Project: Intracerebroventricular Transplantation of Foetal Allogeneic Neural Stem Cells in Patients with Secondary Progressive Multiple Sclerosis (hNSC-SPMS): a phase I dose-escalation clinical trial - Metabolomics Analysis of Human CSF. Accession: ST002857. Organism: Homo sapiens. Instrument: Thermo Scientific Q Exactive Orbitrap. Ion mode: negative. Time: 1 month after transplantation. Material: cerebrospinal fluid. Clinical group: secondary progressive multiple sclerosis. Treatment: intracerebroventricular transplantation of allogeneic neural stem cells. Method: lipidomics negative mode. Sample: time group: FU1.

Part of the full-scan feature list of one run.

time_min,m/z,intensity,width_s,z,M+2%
1.44,151.0052,5.1e4,14,-,-
1.44,250.1561,4.4e4,67,-,-
1.44,302.0777,4.3e4,4,-,-
1.44,220.9955,4.2e4,87,-,-
1.44,143.0813,1.2e4,10,-,-
1.45,163.0867,9.6e4,37,-,-
1.45,381.0712,8.0e4,6,-,-
1.45,242.0385,6.1e4,4,-,-
1.45,139.0866,4.1e4,95,-,-
1.45,395.2440,2.8e4,4,-,-
1.45,159.9746,2.1e4,5,-,-
1.46,140.0705,8.8e4,4,-,-
1.46,148.0757,6.2e4,26,-,-
1.46,243.0355,5.7e4,6,-,-
1.46,152.0706,3.6e4,36,-,-
1.46,373.0628,2.7e4,4,-,-
1.46,422.8504,2.6e4,6,-,-
1.46,156.0656,2.4e4,7,-,-
1.46,140.0818,2.2e4,13,-,-
1.46,131.0351,1.0e4,8,-,-
1.46,218.0061,1.1e5,125,-,-
1.46,261.0418,1.0e5,6,-,-
1.46,355.9985,7.2e4,5,-,-
1.46,224.1402,5.9e4,8,-,-
1.46,300.0439,4.1e4,10,-,-
1.46,430.6859,3.0e4,5,-,-
1.46,222.3181,2.9e4,10,-,-
1.46,192.9806,2.8e4,8,-,-
1.46,158.0812,2.7e4,5,-,-
1.46,374.9920,2.0e4,21,-,-
1.47,283.0856,9.6e4,8,-,-
1.47,223.6769,9.3e4,4,-,-
1.47,236.9919,8.9e4,90,-,-
1.47,335.5712,8.7e4,8,-,-
1.47,202.0287,6.1e4,5,-,-
1.47,224.6715,5.2e4,4,-,-
1.47,204.0259,4.6e4,21,-,-
1.47,145.0758,2.0e4,7,-,-
1.47,126.0548,1.8e4,18,-,-
1.47,169.0607,1.6e4,4,-,-
1.48,150.0079,1.1e5,10,-,-
1.48,221.0484,6.5e4,8,-,-
1.48,355.0007,4.0e4,5,-,-
1.48,447.0645,2.3e4,3,-,-
1.49,199.1083,2.1e4,7,-,-
1.49,134.0347,1.9e4,5,-,-
1.49,177.9674,1.5e4,35,-,-
1.49,139.0501,1.4e4,16,-,-
1.49,128.0705,1.0e4,3,-,-
1.49,202.0980,3.4e4,31,-,-
1.49,209.0931,3.1e4,5,-,-
1.49,190.9852,2.3e4,15,-,-
1.49,270.1464,2.3e4,30,-,-
1.49,206.1291,2.2e4,7,-,-
1.50,150.0662,8.8e4,5,-,-
1.50,206.9962,6.5e4,8,-,-
1.50,157.0346,4.0e4,2,-,-
1.50,241.1558,3.1e4,6,-,-
1.50,308.1618,2.4e4,6,-,-
1.50,152.9671,1.4e4,4,-,-
1.51,477.2492,6.5e4,19,-,-
1.51,161.0446,6.4e4,46,-,-
1.51,239.1401,3.8e4,33,-,-
1.51,238.1554,3.3e4,2,-,-
1.51,317.0551,2.3e4,4,-,-
1.51,302.0794,2.3e4,4,-,-
1.51,280.1667,2.0e4,24,-,-
1.51,158.8920,1.3e4,10,-,-
1.51,146.9648,6.0e4,2,-,-
1.51,166.9927,2.5e4,5,-,-
1.51,176.0918,1.1e4,3,-,-
1.52,343.0372,7.6e4,79,-,-
1.52,171.1382,7.0e4,29,-,-
1.52,203.0289,5.2e4,48,-,-
1.52,168.1134,1.8e4,9,-,-
1.52,179.1012,1.7e4,15,-,-
1.52,154.1057,1.4e4,5,-,-
1.53,216.1137,2.4e4,6,-,-
1.53,497.1675,2.0e4,5,-,-
1.53,233.1293,2.0e4,13,-,-
1.53,154.0498,1.7e4,3,-,-
1.53,169.0608,1.4e4,6,-,-
1.53,168.0769,1.4e4,27,-,-
1.53,178.0866,1.2e4,10,-,-
1.53,185.1541,6.0e4,110,-,-
1.53,173.1175,1.7e4,3,-,-
1.53,134.0599,1.5e4,21,-,-
1.53,176.9593,1.3e4,4,-,-
1.53,166.0611,1.2e4,2,-,-
1.54,150.0662,9.5e4,2,1,-
1.54,235.1448,2.8e4,27,-,-
1.54,223.1083,2.1e4,40,-,-
1.54,164.8944,1.5e4,7,-,-
1.54,393.9631,1.5e4,9,-,-
1.54,184.1336,1.2e4,6,-,-
1.54,143.0814,1.2e4,28,-,-
1.54,196.1337,1.2e4,6,-,-
1.54,161.8931,1.1e4,9,-,-
1.54,135.0440,1.1e4,2,-,-
1.55,187.0869,1.6e4,29,-,-
1.55,174.0011,1.6e4,28,-,-
1.55,194.9813,1.3e4,17,-,-
1.55,167.1180,1.2e4,8,-,-
1.55,184.1083,1.2e4,13,-,-
1.55,162.0186,8.7e3,3,-,-
1.55,365.0318,1.7e4,27,-,-
1.55,180.1133,1.7e4,4,-,-
1.55,171.0665,1.7e4,11,-,-
1.55,215.0930,1.5e4,27,-,-
1.55,226.1559,1.2e4,9,-,-
1.55,159.0554,1.1e4,11,-,-
1.55,155.0702,1.1e4,3,-,-
1.55,277.1562,1.1e4,3,-,-
1.56,137.0709,9.5e4,59,-,-
1.56,245.1508,2.1e4,27,-,-
1.56,198.1241,1.6e4,27,-,-
1.56,236.1042,1.4e4,26,-,-
1.56,285.0267,1.3e4,7,-,-
1.56,142.0862,1.2e4,30,-,-
1.56,200.7267,9.9e3,4,-,-
1.56,139.0753,8.6e3,4,-,-
1.57,229.1093,2.0e4,27,-,-
1.57,191.1183,1.5e4,10,-,-
1.57,324.1932,8.8e3,3,-,-
1.57,130.0650,8.1e3,5,-,-
1.57,360.0471,2.6e4,6,-,-
1.57,303.0029,1.3e4,5,-,-
1.57,231.1135,1.2e4,11,-,-
1.57,208.0971,1.1e4,7,-,-
1.58,361.0449,1.7e4,7,-,-
1.58,150.0549,1.7e4,29,-,-
1.59,361.0125,1.3e4,11,-,-
1.60,344.9990,1.3e4,4,-,-
1.60,173.0922,9.9e3,2,-,-
1.60,290.1516,9.5e3,2,-,-
1.60,302.0812,7.2e3,3,-,-
1.60,227.0039,3.9e4,14,-,-
1.60,204.1234,1.5e4,9,-,-
1.60,261.1453,1.1e4,17,-,-
1.60,160.9345,1.0e4,8,-,-
1.60,295.1664,8.9e3,4,-,-
1.61,247.1447,1.0e4,5,-,-
1.61,257.1869,9.2e3,3,-,-
1.61,166.0613,8.8e3,4,-,-
1.61,217.3362,8.7e3,4,-,-
1.61,189.0065,8.6e3,3,-,-
1.62,243.1250,1.2e4,24,-,-
1.62,214.0981,1.2e4,6,-,-
1.62,152.9671,1.1e4,2,-,-
1.62,316.9788,1.0e4,5,-,-
1.62,135.0440,8.4e3,5,-,-
1.62,142.0499,8.1e3,3,-,-
1.62,138.0661,7.5e3,4,-,-
1.63,273.1360,1.3e4,20,-,-
1.63,524.1364,1.1e4,4,-,-
1.63,498.0932,1.0e4,6,-,-
1.63,375.1813,9.7e3,5,-,-
1.63,215.1400,9.3e3,3,-,-
1.63,272.1408,1.0e4,3,-,-
1.63,284.9913,8.5e3,4,-,-
1.64,150.0663,8.1e4,40,-,-
1.64,307.1916,3.2e4,4,-,-
1.64,185.1287,9.3e3,5,-,-
1.64,182.1009,9.2e3,3,-,-
1.64,157.0509,9.0e3,3,-,-
1.64,245.1404,7.5e3,3,-,-
1.65,189.9788,1.3e4,21,-,-
1.65,156.9799,8.9e3,9,-,-
1.65,237.9926,1.3e4,4,-,-
1.65,287.0622,1.1e4,7,-,-
1.65,185.0817,8.6e3,6,-,-
1.65,339.1927,8.6e3,4,-,-
1.66,239.1646,1.1e4,3,-,-
1.66,313.1773,9.8e3,7,-,-
1.67,252.1352,1.6e4,27,-,-
1.67,217.0982,1.5e4,17,-,-
1.67,173.1175,1.0e4,5,-,-
1.67,214.1084,9.6e3,3,-,-
1.67,303.0746,8.2e3,7,-,-
1.67,158.0353,8.2e3,4,-,-
1.68,193.1088,1.5e4,29,-,-
1.68,159.0666,1.2e4,2,-,-
1.68,276.1357,1.1e4,8,-,-
1.68,222.9360,1.1e4,7,-,-
1.68,595.1217,1.1e4,12,-,-
1.68,139.0501,1.0e4,16,-,-
1.68,127.0500,9.5e3,4,-,-
1.68,166.0613,8.7e3,3,-,-
1.68,135.0471,6.5e4,3,-,-
1.68,301.0408,5.7e4,4,-,-
1.68,173.0243,4.8e4,4,-,-
1.68,430.0174,3.5e4,4,-,-
1.68,312.4983,3.2e4,5,-,-
1.68,201.0614,2.5e4,42,-,-
1.68,182.0927,1.9e4,21,-,-
1.68,431.0172,1.7e4,5,-,-
1.68,335.0609,1.2e4,2,-,-
1.68,158.8577,1.2e4,4,-,-
1.68,329.0213,1.2e4,5,-,-
1.68,334.9770,1.1e4,8,-,-
